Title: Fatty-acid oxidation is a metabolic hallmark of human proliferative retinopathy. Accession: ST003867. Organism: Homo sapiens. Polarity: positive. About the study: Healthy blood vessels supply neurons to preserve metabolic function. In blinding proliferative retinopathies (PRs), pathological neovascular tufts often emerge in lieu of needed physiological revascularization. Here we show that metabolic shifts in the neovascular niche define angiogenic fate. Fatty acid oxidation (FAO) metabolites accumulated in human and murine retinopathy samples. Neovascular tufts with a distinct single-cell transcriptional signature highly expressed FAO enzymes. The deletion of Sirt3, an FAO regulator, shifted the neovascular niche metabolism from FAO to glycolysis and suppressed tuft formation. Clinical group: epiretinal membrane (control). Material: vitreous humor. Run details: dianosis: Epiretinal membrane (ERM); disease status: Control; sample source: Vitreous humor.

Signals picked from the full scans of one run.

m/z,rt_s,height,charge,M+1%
74.060,465,1.1e6,1,2
180.003,465,8.4e5,1,3
165.988,465,7.2e5,-,-
102.055,465,6.0e5,1,4
88.039,465,2.8e5,-,-
333.911,465,2.0e5,-,-
212.842,465,8.5e4,-,-
84.081,465,7.3e4,-,-
524.371,465,7.2e4,1,39
130.086,465,7.8e5,1,7
347.926,465,1.8e5,-,-
116.107,465,1.3e5,-,-
88.112,466,2.2e5,-,-
164.029,466,1.2e5,-,-
317.937,466,1.1e5,-,-
331.952,466,9.8e4,-,-
150.014,466,1.3e5,-,-
387.140,466,1.2e5,1,21
429.240,466,8.0e4,-,-
266.139,467,8.3e4,-,-
208.154,467,6.1e5,-,-
208.133,468,2.5e5,1,13
304.102,468,1.9e5,-,-
214.085,468,7.8e4,-,-
188.068,468,2.5e5,-,-
150.078,468,1.8e5,-,-
115.087,468,9.9e4,-,-
478.836,468,6.8e4,-,-
150.113,469,9.1e5,1,6
182.985,469,1.0e6,-,-
104.107,469,2.7e5,-,-
172.094,469,2.6e5,-,-
255.098,470,2.3e5,1,14
333.699,470,1.8e5,2,27
666.391,470,1.0e5,1,41
123.055,470,3.2e5,1,6
534.296,470,3.0e5,1,27
214.084,470,8.4e4,-,-
342.212,470,8.1e4,2,40
180.894,470,7.4e4,-,-
301.942,471,4.1e5,1,5
370.736,471,3.2e5,2,36
317.916,471,2.0e5,-,-
249.928,471,9.6e4,-,-
214.085,471,6.8e4,-,-
141.001,471,7.4e5,-,-
149.023,471,6.6e5,-,-
379.249,471,3.5e5,2,36
360.958,471,2.6e5,-,-
496.340,471,2.6e5,1,28
86.060,471,1.3e5,-,-
233.954,471,1.0e5,-,-
292.970,471,9.0e4,-,-
740.464,471,7.8e4,1,38
456.014,471,6.8e4,-,-
329.010,472,9.2e5,1,8
344.984,472,7.5e5,1,7
285.968,472,5.1e5,1,5
276.997,472,2.3e5,-,-
261.023,472,2.1e5,-,-
388.026,472,1.4e5,-,-
518.322,472,1.1e5,1,29
313.036,472,5.9e5,1,6
372.052,472,2.6e5,-,-
356.078,472,2.2e5,1,13
245.049,472,1.5e5,-,-
440.040,472,8.3e4,-,-
142.948,473,1.2e5,-,-
245.054,474,4.0e5,1,7
269.994,474,3.4e5,-,-
211.915,474,7.3e4,-,-
180.904,474,1.5e5,-,-
102.091,474,1.3e5,-,-
229.080,474,8.7e4,-,-
84.911,475,7.6e5,-,-
86.909,475,3.1e5,-,-
142.123,475,7.3e4,-,-
172.133,476,8.8e4,-,-
241.204,476,8.3e4,2,25
164.921,476,8.3e4,-,-
242.926,477,4.4e5,1,4
174.938,477,1.0e5,-,-
154.990,477,7.9e4,-,-
117.091,477,7.3e4,-,-
164.930,477,2.1e5,-,-
355.712,477,1.6e5,2,45
100.076,478,4.7e5,-,-
364.225,478,1.5e5,2,43
134.081,478,1.3e5,-,-
214.095,478,8.7e4,-,-
132.066,478,9.7e4,-,-
158.964,479,2.3e5,-,-
120.003,479,1.0e5,-,-
255.978,479,7.0e4,-,-
157.084,479,9.2e4,-,-
144.982,480,9.8e5,-,-
90.091,480,9.2e5,1,3
90.977,480,2.4e5,-,-
110.060,480,2.4e5,-,-
116.107,480,2.2e5,-,-
